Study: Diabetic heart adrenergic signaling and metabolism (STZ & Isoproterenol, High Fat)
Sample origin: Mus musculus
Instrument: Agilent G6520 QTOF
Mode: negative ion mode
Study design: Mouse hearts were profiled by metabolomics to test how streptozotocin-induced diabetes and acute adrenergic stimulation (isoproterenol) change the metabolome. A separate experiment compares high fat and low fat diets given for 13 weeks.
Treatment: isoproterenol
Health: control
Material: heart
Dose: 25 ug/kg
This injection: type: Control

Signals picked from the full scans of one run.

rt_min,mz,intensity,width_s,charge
24.67,398.842,8.5e2,35,-
24.67,395.849,8.4e2,21,-
24.69,352.841,1.4e3,30,-
24.70,412.808,9.9e2,8,-
24.74,274.866,1.7e3,213,-
24.74,260.906,8.7e2,16,-
24.77,138.930,1.1e3,148,-
24.79,366.871,8.0e2,14,-
24.87,116.951,1.7e3,105,-
24.87,194.909,1.6e3,8,-
24.87,214.903,1.6e3,10,-
24.87,156.934,1.3e3,9,-
24.88,330.897,1.0e3,22,-
24.88,316.866,7.9e2,40,-
24.97,938.958,8.3e2,21,-
24.98,366.869,1.2e3,68,-
25.00,318.868,8.7e2,52,-
25.05,310.886,2.3e3,174,-
25.08,174.944,1.9e3,153,-
25.08,311.892,1.2e3,50,-
25.08,293.879,9.2e2,6,-
25.10,338.879,1.4e3,224,-
25.10,283.251,1.2e3,11,-
25.18,330.899,9.7e2,13,-
25.20,314.890,1.1e3,64,-
25.22,314.886,8.2e2,14,-
25.28,403.539,9.4e2,15,-
25.30,426.003,7.9e2,18,-
25.32,808.084,1.5e3,13,1
25.32,366.874,1.0e3,14,-
25.35,116.948,1.2e3,9,-
25.35,332.896,8.2e2,45,-
25.38,214.902,2.3e3,148,-
25.38,398.847,9.1e2,7,-
25.38,370.851,9.0e2,28,-
25.40,364.872,1.9e3,135,-
25.47,456.812,7.9e2,95,-
25.48,337.882,1.7e3,117,-
25.48,197.945,8.4e2,34,-
25.53,293.873,1.0e3,10,-
25.58,398.843,9.3e2,22,-
25.58,332.844,8.5e2,50,-
25.65,293.877,1.1e3,54,-
25.65,230.903,9.1e2,121,-
25.66,440.852,1.2e3,157,-
25.73,380.887,8.5e2,36,-
25.75,314.890,1.2e3,28,-
25.76,318.868,9.0e2,70,-
25.80,505.967,1.8e3,24,-
25.80,311.892,1.0e3,59,-
25.88,396.846,3.4e3,207,-
25.88,332.845,1.0e3,19,-
25.90,283.251,1.1e3,10,-
25.96,330.897,1.1e3,40,1
26.00,155.937,1.5e3,220,-
26.00,370.851,9.6e2,58,-
26.01,766.075,1.5e3,23,-
26.05,350.842,8.7e2,41,-
26.06,744.051,2.8e3,11,1
26.06,335.885,1.5e3,232,-
26.06,382.532,9.0e2,26,-
26.08,744.057,2.7e3,8,1
26.08,371.521,1.1e3,10,-
26.10,257.910,2.3e3,298,-
26.10,766.064,1.4e3,8,-
26.14,447.983,2.3e3,13,-
26.14,233.031,8.0e2,12,-
26.19,603.933,7.9e2,36,-
26.21,259.907,1.7e3,132,-
26.21,352.843,9.3e2,28,-
26.21,397.845,8.3e2,20,-
26.23,198.943,2.2e3,70,-
26.23,260.905,1.1e3,112,-
26.26,395.849,1.1e3,104,-
26.26,314.887,9.3e2,5,-
26.28,312.891,2.4e3,261,-
26.28,194.909,1.8e3,8,-
26.28,116.953,1.3e3,9,-
26.36,138.930,9.7e2,16,-
26.39,332.842,8.7e2,35,-
26.44,136.927,3.7e3,284,-
26.49,194.899,2.3e3,10,-
26.49,111.000,9.3e2,20,-
26.53,432.245,1.7e3,16,-
26.54,287.897,1.5e3,124,-
26.54,209.921,8.5e2,21,-
26.54,486.228,8.1e2,20,-
26.56,635.332,1.2e3,13,-
26.56,671.317,1.0e3,13,-
26.56,446.249,1.0e3,10,-
26.56,515.262,1.0e3,28,-
26.56,293.875,9.8e2,43,-
26.56,488.256,8.8e2,15,-
26.56,619.319,8.6e2,7,-
26.58,663.324,9.7e2,25,-
26.58,592.299,8.7e2,13,-
26.58,529.267,8.2e2,6,-
26.58,327.008,7.9e2,6,-
26.59,661.340,1.2e3,19,-
26.59,473.264,1.2e3,37,-
26.59,682.318,9.7e2,8,-
26.59,665.311,9.1e2,27,-
26.59,689.334,8.8e2,16,-
26.59,297.808,8.2e2,30,-
26.61,617.324,1.4e3,28,1
26.61,501.246,1.1e3,36,-
26.61,683.321,9.1e2,12,-
26.63,247.030,9.7e2,35,-
26.63,675.334,9.4e2,21,-
26.63,709.329,9.1e2,20,-
26.63,608.344,9.0e2,9,-
26.64,461.257,2.1e3,39,-
26.64,727.339,1.1e3,14,-
26.64,294.977,9.0e2,25,-
26.64,700.347,8.5e2,20,-
26.66,447.256,1.5e3,41,-
26.66,607.350,1.4e3,20,-
26.66,416.250,1.3e3,44,-
26.66,503.251,1.1e3,9,-
26.66,701.349,1.0e3,22,-
26.66,366.870,1.0e3,37,-
26.66,259.910,9.4e2,9,-
26.66,755.363,8.9e2,15,-
26.66,698.320,8.5e2,8,-
26.68,433.275,3.7e3,33,-
26.68,699.355,1.9e3,19,-
26.68,607.358,1.5e3,9,-
26.68,643.332,1.1e3,26,-
26.68,503.257,1.1e3,33,-
26.68,372.954,9.5e2,12,-
26.68,938.964,8.7e2,93,-
26.69,673.340,1.5e3,17,1
26.69,601.300,1.2e3,9,-
26.69,697.324,1.1e3,25,-
26.69,793.358,8.0e2,16,1
26.71,487.263,2.1e3,47,1
26.71,463.249,9.7e2,21,-
26.71,174.048,8.9e2,54,-
26.71,791.356,8.8e2,11,-
26.71,476.293,8.1e2,14,-
26.73,155.936,1.2e3,37,-
26.73,462.255,8.7e2,18,-
26.73,609.312,8.1e2,15,-
26.73,737.330,8.0e2,28,-
26.74,210.919,2.8e3,143,-
26.74,242.162,1.2e3,9,-
26.74,459.283,1.1e3,32,-
26.76,233.029,9.5e2,7,-
26.76,729.330,8.2e2,7,-
26.78,260.904,9.4e2,24,-
26.79,157.113,2.5e3,10,-
26.79,198.942,1.7e3,63,-
26.79,309.087,1.2e3,23,-
26.79,390.234,1.0e3,40,-
26.79,230.973,8.8e2,15,-
26.81,449.269,1.5e3,42,-
26.81,635.311,1.2e3,12,1
26.81,434.275,1.2e3,31,-
26.82,402.994,1.4e3,9,-
26.82,116.953,1.1e3,91,-
26.82,475.276,9.4e2,24,-
26.82,446.997,8.2e2,8,-
26.84,407.260,2.3e3,44,-
26.84,563.093,1.4e3,8,1
26.84,428.990,9.6e2,10,-
26.86,679.192,1.9e3,6,1
26.86,589.256,8.3e2,9,-
26.87,591.271,3.1e3,16,-
26.87,393.013,1.1e3,12,-
26.87,435.261,1.1e3,26,-
26.87,428.984,9.3e2,10,-
26.89,563.232,2.4e3,11,1
26.89,401.031,1.3e3,16,-
26.91,611.290,3.9e3,11,1
26.91,280.969,1.2e3,8,-
26.91,473.267,9.2e2,9,-
26.91,247.034,8.2e2,15,-
26.92,171.128,2.3e3,15,-
26.92,592.278,1.3e3,12,-
26.92,959.940,1.1e3,38,-
26.94,515.256,9.1e2,12,-
26.94,390.231,8.2e2,10,-
26.96,399.034,2.7e3,16,-
26.96,110.993,8.1e2,13,-
26.96,346.051,8.1e2,17,-
26.97,1107.736,8.5e2,8,-
26.99,380.957,3.1e3,8,-
26.99,345.053,2.1e3,9,-
26.99,330.962,1.5e3,13,-
26.99,984.118,1.1e3,10,-
26.99,998.223,1.1e3,14,-
26.99,1107.626,1.0e3,13,-
27.01,998.448,1.7e3,17,-
27.01,984.340,1.5e3,13,-
27.01,381.190,8.2e2,13,-
27.02,667.291,2.1e3,13,1
27.02,1123.756,1.4e3,7,-
27.02,449.275,1.1e3,9,-
27.02,444.954,1.0e3,10,-
27.02,1124.017,8.5e2,8,-
27.04,1123.382,1.8e3,18,-
27.04,983.968,1.8e3,31,-
27.04,494.948,1.7e3,9,-
27.04,828.958,1.5e3,295,-
27.04,1107.369,1.3e3,11,-
27.04,259.907,1.2e3,65,-
27.04,1123.131,1.2e3,19,2
27.04,663.317,8.5e2,24,1
27.06,430.954,3.5e3,8,-
27.06,984.221,1.3e3,10,-
27.07,1107.502,1.6e3,17,-
27.07,1123.511,1.6e3,27,-
27.07,898.298,9.3e2,12,-
27.07,459.001,8.4e2,9,-
27.09,480.949,2.3e3,8,-
27.09,617.284,1.7e3,9,1
27.09,544.943,1.4e3,7,-
27.09,199.158,1.2e3,11,-
27.09,247.028,9.2e2,12,-
27.09,423.029,7.9e2,6,-
27.11,593.279,3.9e3,12,1
27.11,433.270,2.1e3,4,-
27.11,463.261,8.2e2,30,-
27.12,998.659,1.2e3,13,-
27.12,1107.130,1.2e3,14,-
27.14,325.013,1.1e3,46,-
27.16,530.943,1.2e3,9,-
27.17,213.173,9.2e2,15,-
27.19,644.930,8.4e2,8,-
27.21,309.156,1.6e3,10,-
27.21,297.137,9.8e2,12,-
27.21,383.049,9.1e2,12,-
27.21,984.444,8.5e2,6,-
27.22,227.188,3.7e3,10,1
27.22,253.204,1.1e3,13,-
27.22,279.148,1.0e3,9,-
27.22,998.674,8.5e2,9,-
27.24,174.946,9.7e2,21,-
27.24,621.292,9.2e2,11,-
27.24,353.183,8.7e2,7,-
27.26,938.964,8.9e2,106,-
27.26,260.907,8.3e2,25,-
27.27,959.938,1.0e3,34,-
27.27,591.310,9.2e2,5,-
27.29,311.152,3.5e3,11,1
27.29,639.319,2.2e3,16,-
27.29,565.038,8.4e2,18,-
27.31,327.216,3.9e3,12,1
27.31,241.204,3.2e3,10,-
27.31,272.868,1.6e3,36,-
27.31,303.216,1.6e3,18,-
27.31,323.174,8.9e2,9,-
27.32,665.330,1.2e3,9,1
27.32,289.044,9.8e2,51,-
27.32,635.324,8.0e2,18,-
27.34,359.100,2.6e3,14,1
27.34,329.232,1.9e3,11,1
27.34,407.255,1.5e3,31,1
27.34,349.188,1.2e3,6,-
27.34,447.256,9.9e2,21,-
27.36,391.263,8.8e2,16,-
27.37,543.077,3.7e3,16,1
27.37,337.190,1.5e3,9,-
27.37,517.117,1.1e3,14,-
27.37,446.113,1.0e3,12,-
27.37,582.046,8.5e2,13,-
27.39,579.053,2.9e3,12,1
27.41,409.217,2.6e3,15,1
27.41,427.118,1.8e3,17,1
27.41,307.178,1.6e3,12,-
27.41,569.073,1.0e3,21,1
27.41,463.099,1.0e3,10,-
27.41,381.213,9.8e2,11,-
27.42,466.133,1.8e3,4,-
27.42,485.062,1.6e3,14,1
27.42,593.104,1.5e3,18,1
27.42,747.469,8.7e2,12,-
27.42,819.284,7.9e2,9,-
27.44,445.111,3.8e3,16,-
27.44,339.183,2.1e3,10,-
27.44,603.935,1.7e3,254,-
27.44,233.909,1.4e3,8,-
27.44,435.243,1.0e3,14,-
27.44,539.118,9.5e2,13,-
27.45,595.293,3.2e3,17,1
27.45,971.468,1.2e3,29,-
27.47,433.274,1.7e3,32,-
27.47,351.200,1.2e3,6,-
27.47,556.298,9.9e2,10,-
27.49,321.194,1.2e3,12,-
27.49,808.478,9.1e2,13,-
27.50,430.954,1.0e3,94,-
27.50,773.482,8.2e2,14,-
27.54,269.233,1.6e3,11,-
27.54,557.431,1.5e3,42,-
27.54,395.233,1.1e3,18,-
27.54,407.260,9.0e2,12,-
27.55,285.081,8.0e2,5,-
27.57,465.105,2.3e3,33,-
27.57,312.892,1.1e3,43,-
27.57,176.884,8.3e2,27,-
27.59,194.897,3.0e3,89,-
27.59,653.068,1.0e3,18,-
27.62,959.936,1.2e3,25,-
27.62,655.069,9.7e2,19,1
27.62,380.954,9.5e2,23,-
27.64,784.464,9.9e2,121,-
27.67,639.184,8.7e2,12,-
27.69,559.448,1.4e3,48,-
27.70,518.129,1.3e3,20,-
27.72,924.473,2.9e3,29,-
27.72,309.263,1.5e3,20,-
27.72,197.795,9.8e2,38,-
27.72,146.018,8.3e2,8,-
27.72,846.462,8.3e2,20,-
27.79,479.153,3.9e3,14,1
27.79,247.030,1.0e3,9,-
27.80,925.477,1.1e3,38,1
27.80,437.252,8.0e2,9,-
27.82,380.961,8.8e2,8,-
27.84,393.223,2.1e3,20,1
27.85,846.475,8.9e2,5,-
27.85,809.483,8.9e2,21,-
27.85,833.547,8.8e2,46,-
27.89,715.155,2.9e3,24,1
27.89,134.885,1.2e3,145,-
27.89,437.246,7.9e2,26,-
27.90,480.287,8.7e2,11,-
27.92,603.939,1.5e3,12,-
27.92,325.015,1.1e3,43,-
27.92,461.732,1.0e3,30,2
27.92,779.456,9.7e2,14,-
27.92,789.954,8.1e2,47,-
27.94,380.957,8.6e2,17,-
27.95,808.486,9.6e2,32,-
27.95,914.538,8.7e2,62,-
27.99,761.499,1.4e3,56,-
27.99,791.530,1.3e3,30,-
27.99,846.474,9.8e2,9,1
28.00,579.113,9.6e2,15,-
28.02,541.139,9.2e2,8,-
28.02,644.476,9.2e2,94,-
28.02,575.094,9.1e2,33,-
28.02,487.261,8.5e2,31,-
28.02,234.908,8.0e2,9,-
28.04,773.122,2.8e3,32,-
28.04,577.112,1.3e3,21,-
28.04,821.535,9.0e2,8,-
28.05,775.121,1.8e3,34,-
28.05,520.089,9.3e2,44,-
28.07,913.536,2.8e3,87,-
28.07,329.272,1.1e3,9,-
28.07,539.115,1.1e3,17,-
28.08,247.029,1.1e3,18,-
28.08,146.018,9.3e2,20,-
28.10,774.123,1.7e3,34,-
28.10,820.507,1.5e3,53,-
28.10,810.486,1.1e3,99,-
28.10,776.122,1.0e3,40,-
28.10,422.212,9.7e2,45,-
28.10,480.949,8.3e2,40,-
28.12,367.226,2.1e3,66,1
28.12,1121.980,8.8e2,221,-
28.13,211.069,1.0e3,7,-
28.13,539.122,9.5e2,20,-
28.15,590.146,8.0e2,22,-
28.17,369.220,1.0e3,41,-
28.18,1067.458,7.9e2,20,-
28.20,589.146,1.5e3,31,-
28.20,445.215,8.0e2,23,-
28.22,465.110,1.3e3,25,-
28.22,289.042,9.7e2,45,-
28.23,623.322,1.6e3,24,-
28.23,465.104,1.3e3,8,-
28.23,591.145,1.0e3,21,1
28.25,332.253,1.3e3,24,-
28.27,553.167,1.3e3,22,1
28.27,621.282,1.1e3,41,-
28.28,792.532,1.5e3,77,-
28.28,112.044,7.9e2,56,-
28.30,285.081,7.9e2,5,-
28.32,907.497,2.6e3,96,-
28.32,463.124,1.0e3,20,-
28.32,227.187,9.9e2,30,-
28.32,248.960,9.1e2,5,-
28.33,989.488,1.0e3,83,-
28.33,846.485,8.7e2,12,-
28.38,944.478,1.2e3,88,-
28.38,280.224,8.1e2,17,-
28.40,889.526,2.2e3,94,-
28.40,821.543,9.5e2,13,-
28.42,971.471,1.0e3,27,1
28.42,821.531,9.2e2,11,-
28.42,233.032,8.8e2,21,-
28.42,833.558,8.4e2,12,-
28.43,485.233,8.5e2,21,-
28.45,965.478,1.2e3,112,1
28.45,699.454,1.2e3,65,-
28.47,391.269,2.5e3,68,1
28.47,908.500,1.8e3,85,-
